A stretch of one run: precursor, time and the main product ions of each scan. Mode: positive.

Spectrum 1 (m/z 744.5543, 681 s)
(148.9970 999);
(167.0070 108);
(467.2523 133);
(573.4888 427);
(574.4879 146);
(599.5020 583);
(600.5096 192);
(619.4701 128);
(621.4863 683);
(622.4883 250)

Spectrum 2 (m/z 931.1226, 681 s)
(475.2900 34);
(533.3313 42);
(591.3694 33);
(707.4586 23);
(765.4982 39);
(881.5842 24);
(928.1384 24);
(928.6397 35);
(929.1532 24);
(931.1220 999)

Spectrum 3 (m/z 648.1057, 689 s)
(337.1083 64);
(380.2415 38);
(505.3318 46);
(648.1048 999)

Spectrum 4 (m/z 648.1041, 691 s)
(337.1067 48);
(389.2568 39);
(438.2950 34);
(525.8518 33);
(648.1044 999)

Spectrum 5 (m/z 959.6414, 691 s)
(87.0442 25);
(475.2941 34);
(533.3267 28);
(591.3782 29);
(707.4656 24);
(881.5911 26);
(936.6246 22);
(957.1613 23);
(957.6539 54);
(959.6417 999)

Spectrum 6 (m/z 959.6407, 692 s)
(206.1403 23);
(475.2922 35);
(533.3382 24);
(591.3607 31);
(649.4189 29);
(765.5038 23);
(823.5424 28);
(881.5806 23);
(957.6655 37);
(959.6389 999)

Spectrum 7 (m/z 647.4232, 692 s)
(337.1000 116);
(380.2456 70);
(389.2500 69);
(505.3359 89);
(632.0979 92);
(632.7649 97);
(647.4255 999)

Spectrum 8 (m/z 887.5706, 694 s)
(591.2615 999);
(592.2631 470);
(593.2658 108);
(608.2653 239);
(609.2725 594);
(610.2730 202);
(721.4800 157);
(869.5609 190);
(870.5595 107);
(887.5677 474)

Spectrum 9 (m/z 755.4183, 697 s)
(148.9983 333);
(189.0062 208);
(225.0403 332);
(227.0390 190);
(279.0896 277);
(335.1515 577);
(573.4893 999);
(574.4935 336);
(626.5197 169);
(752.5297 250)

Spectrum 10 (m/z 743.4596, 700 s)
(148.9977 524);
(465.2364 120);
(487.2181 81);
(573.4867 281);
(599.5063 252);
(600.5037 73);
(619.4719 85);
(621.4848 503);
(622.4915 98);
(743.4619 999)

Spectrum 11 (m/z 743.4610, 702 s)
(148.9978 410);
(301.2141 78);
(465.2367 126);
(467.2537 94);
(573.4896 194);
(599.5040 238);
(600.5070 79);
(621.4862 380);
(622.4909 92);
(743.4614 999)

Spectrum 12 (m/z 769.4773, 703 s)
(195.0038 533);
(325.2155 109);
(467.2513 105);
(489.2361 128);
(573.4822 125);
(574.5002 66);
(599.5100 118);
(600.5096 52);
(767.4671 174);
(769.4794 999)

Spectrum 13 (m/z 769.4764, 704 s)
(195.0028 529);
(325.2083 103);
(467.2561 107);
(489.2373 126);
(573.4902 144);
(574.4922 66);
(597.4885 59);
(599.5059 141);
(767.4738 214);
(769.4780 999)

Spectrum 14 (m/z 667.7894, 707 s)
(409.2688 34);
(438.7934 27);
(475.2894 29);
(533.3275 25);
(651.7765 29);
(652.1089 44);
(667.7875 999)

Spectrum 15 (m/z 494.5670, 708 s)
(491.2997 86);
(494.5687 999)

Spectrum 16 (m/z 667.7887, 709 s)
(438.2799 28);
(552.3329 30);
(651.7822 31);
(667.7883 999)

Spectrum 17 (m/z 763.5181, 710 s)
(101.0708 999);
(102.0750 66);
(195.0039 156);
(573.4827 88);
(574.4900 124);
(575.4983 49);
(635.4062 67)

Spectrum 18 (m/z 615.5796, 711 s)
(615.5825 999)

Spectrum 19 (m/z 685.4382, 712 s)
(683.4327 7);
(685.4374 999)

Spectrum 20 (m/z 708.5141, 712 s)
(439.2028 151);
(495.2660 688);
(496.2697 311);
(551.3293 916);
(552.3354 365);
(607.3937 999);
(608.3969 466);
(609.4037 83);
(663.4564 930);
(664.4570 492)

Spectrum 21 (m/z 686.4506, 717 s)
(423.2673 44);
(475.2848 28);
(670.7856 67);
(683.4229 27);
(686.4493 999)

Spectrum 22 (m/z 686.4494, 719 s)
(481.3076 29);
(533.3299 34);
(539.3491 31);
(670.7756 79);
(683.4372 30);
(686.4505 999)

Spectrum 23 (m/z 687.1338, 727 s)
(505.3369 28);
(670.7827 28);
(685.4313 67);
(687.1341 999)

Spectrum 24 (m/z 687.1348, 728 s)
(351.2282 36);
(380.2534 30);
(438.2837 27);
(438.7889 25);
(496.3215 27);
(685.4362 111);
(687.1343 999)

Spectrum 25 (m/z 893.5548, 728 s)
(539.2433 999);
(540.2468 367);
(541.2461 69);
(583.2341 47);
(615.2597 284);
(616.2631 127);
(893.5568 439)

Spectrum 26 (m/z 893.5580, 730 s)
(539.2429 999);
(540.2462 385);
(541.2501 53);
(615.2576 321);
(616.2639 106);
(893.5552 407)

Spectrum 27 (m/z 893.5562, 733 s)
(539.2429 999);
(540.2466 349);
(541.2486 65);
(615.2594 283);
(616.2626 95);
(893.5569 352)

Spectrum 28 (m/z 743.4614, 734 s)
(148.9979 451);
(465.2400 122);
(467.2596 95);
(487.2190 140);
(573.4864 125);
(599.5081 210);
(600.5121 93);
(621.4826 344);
(622.4880 88);
(743.4595 999)

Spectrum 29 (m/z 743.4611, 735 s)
(148.9977 413);
(323.1949 59);
(465.2350 126);
(487.2190 92);
(573.4864 160);
(599.5069 232);
(600.5101 76);
(621.4828 347);
(622.4875 82);
(743.4600 999)

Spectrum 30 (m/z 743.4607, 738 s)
(148.9971 323);
(170.9781 77);
(301.2108 58);
(465.2369 113);
(467.2532 57);
(573.4902 75);
(599.5037 148);
(621.4868 229);
(622.4918 66);
(743.4633 999)

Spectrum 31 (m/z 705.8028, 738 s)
(365.1345 54);
(692.6547 72);
(705.8016 999)

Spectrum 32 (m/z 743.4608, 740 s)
(148.9973 235);
(301.2119 55);
(323.1956 56);
(465.2369 127);
(467.2525 56);
(487.2190 91);
(599.5036 125);
(621.4849 192);
(622.4878 56);
(743.4612 999)

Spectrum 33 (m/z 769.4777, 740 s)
(170.9804 37);
(195.0021 197);
(323.1956 34);
(325.2122 49);
(467.2556 63);
(489.2342 97);
(490.2480 41);
(599.5038 31);
(767.4699 88);
(769.4760 999)

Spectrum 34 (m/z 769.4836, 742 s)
(170.9769 68);
(195.0023 156);
(323.1920 37);
(325.2122 85);
(467.2558 107);
(468.2520 33);
(489.2331 85);
(766.3121 29);
(767.4653 109);
(769.4745 999)

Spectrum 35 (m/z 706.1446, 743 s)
(302.2112 46);
(706.1469 999)

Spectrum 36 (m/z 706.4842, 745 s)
(117.0917 38);
(577.5152 44);
(706.4839 999)

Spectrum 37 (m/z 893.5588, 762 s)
(539.2423 999);
(540.2445 325);
(541.2464 65);
(583.2315 47);
(614.2472 67);
(615.2563 639);
(616.2640 216);
(893.5577 974)

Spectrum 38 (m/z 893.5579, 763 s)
(539.2422 999);
(540.2446 319);
(541.2452 62);
(583.2354 45);
(615.2565 524);
(616.2595 189);
(617.2599 41);
(893.5587 717)

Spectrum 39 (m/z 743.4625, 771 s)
(148.9981 207);
(170.9780 47);
(301.2120 66);
(323.1935 63);
(465.2375 126);
(487.2229 83);
(599.5098 78);
(621.4881 170);
(622.4932 45);
(743.4621 999)

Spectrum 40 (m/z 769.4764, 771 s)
(170.9782 32);
(195.0017 162);
(325.2096 90);
(467.2550 63);
(469.2697 29);
(489.2346 96);
(490.2354 32);
(599.5077 30);
(767.4711 134);
(769.4766 999)

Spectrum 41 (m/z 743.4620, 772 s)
(148.9980 214);
(170.9793 52);
(301.2110 74);
(443.2507 51);
(465.2356 142);
(487.2212 93);
(599.5045 116);
(621.4857 191);
(622.4881 48);
(743.4608 999)

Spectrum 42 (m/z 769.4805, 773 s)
(195.0025 186);
(323.1975 46);
(325.2111 103);
(467.2560 60);
(489.2390 61);
(490.2432 33);
(573.4854 39);
(599.5054 42);
(767.4554 107);
(769.4786 999)

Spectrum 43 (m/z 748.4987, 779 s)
(148.9976 999);
(467.2521 170);
(599.5037 275);
(621.4871 602);
(622.4892 215);
(623.4902 73);
(625.5137 71);
(745.4754 481);
(746.4796 177);
(748.4952 243)

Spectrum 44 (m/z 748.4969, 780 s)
(148.9973 999);
(467.2524 168);
(599.5056 296);
(600.5073 111);
(621.4869 662);
(622.4888 214);
(623.4968 105);
(745.4730 565);
(746.4756 241);
(748.4940 318)

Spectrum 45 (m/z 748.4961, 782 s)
(148.9967 999);
(167.0082 106);
(467.2516 133);
(599.5043 272);
(600.5082 125);
(621.4865 732);
(622.4898 288);
(745.4720 592);
(746.4802 261);
(748.4984 309)

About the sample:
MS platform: maXis
Sample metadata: method: C18 RP-UHPLC, positive mode, maXis Impact; run type: blank
Project: GFOP - Food - Plate12 fruit vegetable
Keywords: Global FoodOmics, food, fruit, vegetable, GFOP, metabolome
MassIVE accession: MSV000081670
